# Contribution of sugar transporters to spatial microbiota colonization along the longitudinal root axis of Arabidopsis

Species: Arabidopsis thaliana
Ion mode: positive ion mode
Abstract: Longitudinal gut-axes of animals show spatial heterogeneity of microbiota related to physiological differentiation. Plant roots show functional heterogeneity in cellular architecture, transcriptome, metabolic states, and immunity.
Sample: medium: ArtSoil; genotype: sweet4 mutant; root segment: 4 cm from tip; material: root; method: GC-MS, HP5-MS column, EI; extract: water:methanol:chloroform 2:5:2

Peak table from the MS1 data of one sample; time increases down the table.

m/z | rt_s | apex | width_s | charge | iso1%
126.0 | 1002 | 7.4e3 | 3 | - | -
215.1 | 1002 | 2.1e3 | 3 | - | -
139.1 | 1002 | 4.4e3 | 3 | 1 | 18
143.0 | 1002 | 2.5e3 | 3 | - | -
247.1 | 1002 | 2.1e3 | 3 | 1 | 20
231.1 | 1002 | 1.8e3 | 3 | - | -
156.0 | 1002 | 2.6e3 | 3 | - | -
218.1 | 1005 | 3.2e3 | 4 | - | -
299.2 | 1009 | 6.8e3 | 2 | 1 | 32
361.1 | 1010 | 1.8e3 | 1 | 1 | 40
157.1 | 1012 | 7.6e3 | 2 | 1 | 15
83.0 | 1012 | 4.3e3 | 5 | - | -
155.0 | 1012 | 3.7e3 | 2 | - | -
229.1 | 1012 | 2.9e3 | 2 | - | -
139.1 | 1012 | 2.6e3 | 2 | - | -
262.2 | 1012 | 4.9e3 | 2 | - | -
109.1 | 1012 | 3.6e3 | 5 | - | -
82.1 | 1012 | 3.4e3 | 2 | - | -
150.0 | 1012 | 3.2e3 | 2 | - | -
68.0 | 1012 | 2.9e3 | 2 | - | -
220.2 | 1012 | 1.8e3 | 2 | - | -
337.2 | 1012 | 8.0e3 | 1 | 1 | 27
81.1 | 1012 | 6.4e3 | 2 | - | -
97.1 | 1012 | 4.3e3 | 4 | - | -
110.0 | 1012 | 3.2e3 | 4 | - | -
178.1 | 1012 | 2.5e3 | 2 | - | -
111.0 | 1012 | 2.3e3 | 6 | - | -
123.0 | 1012 | 2.1e3 | 5 | - | -
84.0 | 1013 | 3.0e3 | 7 | - | -
222.1 | 1013 | 2.7e3 | 2 | - | -
185.0 | 1013 | 2.6e3 | 2 | - | -
180.1 | 1013 | 1.9e3 | 2 | - | -
117.0 | 1013 | 1.3e4 | 5 | 1 | 15
339.3 | 1013 | 1.1e4 | 2 | 1 | 33
96.1 | 1013 | 4.9e3 | 7 | - | -
98.0 | 1013 | 3.0e3 | 2 | - | -
199.1 | 1013 | 2.4e3 | 4 | - | -
257.1 | 1013 | 1.8e3 | 3 | - | -
129.0 | 1014 | 9.1e3 | 7 | - | -
145.0 | 1014 | 5.8e3 | 5 | - | -
243.0 | 1014 | 1.9e3 | 3 | - | -
264.2 | 1014 | 2.1e3 | 2 | - | -
160.0 | 1014 | 1.9e3 | 2 | - | -
314.3 | 1015 | 1.2e4 | 2 | 1 | 30
337.2 | 1015 | 4.1e3 | 2 | 1 | 31
136.0 | 1015 | 2.0e3 | 2 | - | -
67.0 | 1015 | 6.1e3 | 3 | - | -
262.2 | 1015 | 2.7e3 | 2 | - | -
95.1 | 1015 | 7.4e3 | 3 | - | -
93.1 | 1015 | 5.6e3 | 2 | - | -
80.0 | 1015 | 4.4e3 | 3 | - | -
108.1 | 1015 | 3.9e3 | 2 | - | -
107.0 | 1015 | 3.4e3 | 3 | - | -
94.0 | 1015 | 3.3e3 | 2 | - | -
122.1 | 1015 | 2.0e3 | 2 | - | -
163.0 | 1015 | 1.8e3 | 3 | - | -
91.0 | 1015 | 3.6e3 | 3 | - | -
121.1 | 1015 | 3.6e3 | 3 | - | -
341.1 | 1016 | 1.9e3 | 5 | - | -
337.2 | 1017 | 3.8e3 | 2 | - | -
221.0 | 1018 | 2.7e3 | 3 | - | -
263.1 | 1018 | 1.8e3 | 2 | - | -
262.1 | 1018 | 5.3e3 | 2 | - | -
170.0 | 1018 | 2.1e3 | 2 | - | -
332.1 | 1018 | 2.0e3 | 2 | - | -
217.1 | 1018 | 1.5e4 | 2 | - | -
103.0 | 1018 | 6.7e3 | 2 | - | -
189.0 | 1018 | 4.1e3 | 2 | - | -
305.1 | 1018 | 3.9e3 | 2 | - | -
202.0 | 1018 | 3.4e3 | 3 | - | -
365.2 | 1018 | 2.7e3 | 2 | 1 | 35
306.1 | 1018 | 2.0e3 | 2 | - | -
364.1 | 1018 | 5.5e3 | 2 | - | -
394.2 | 1018 | 4.5e3 | 2 | - | -
393.1 | 1018 | 3.3e3 | 2 | - | -
336.1 | 1018 | 2.9e3 | 2 | - | -
219.1 | 1018 | 2.4e3 | 2 | - | -
395.1 | 1018 | 2.4e3 | 2 | - | -
172.0 | 1018 | 2.1e3 | 2 | - | -
277.1 | 1018 | 2.1e3 | 2 | - | -
372.1 | 1019 | 2.0e3 | 2 | - | -
357.2 | 1020 | 1.5e4 | 2 | 1 | 29
86.0 | 1023 | 4.6e3 | 2 | - | -
84.1 | 1023 | 1.6e4 | 2 | - | -
72.1 | 1023 | 1.5e4 | 2 | - | -
215.1 | 1023 | 1.4e4 | 2 | - | -
85.1 | 1023 | 1.3e4 | 2 | - | -
109.1 | 1023 | 1.3e4 | 2 | - | -
241.1 | 1023 | 1.3e4 | 2 | - | -
105.0 | 1023 | 1.3e4 | 2 | - | -
89.0 | 1023 | 1.2e4 | 2 | - | -
61.0 | 1023 | 1.2e4 | 2 | 1 | 9
327.2 | 1023 | 1.2e4 | 2 | 1 | 32
99.1 | 1023 | 1.1e4 | 2 | - | -
112.1 | 1023 | 1.1e4 | 2 | - | -
70.1 | 1023 | 1.0e4 | 2 | - | -
135.1 | 1023 | 9.0e3 | 2 | 1 | 18
173.0 | 1023 | 8.8e3 | 2 | - | -
199.1 | 1023 | 8.0e3 | 2 | - | -
229.1 | 1023 | 7.9e3 | 2 | - | -
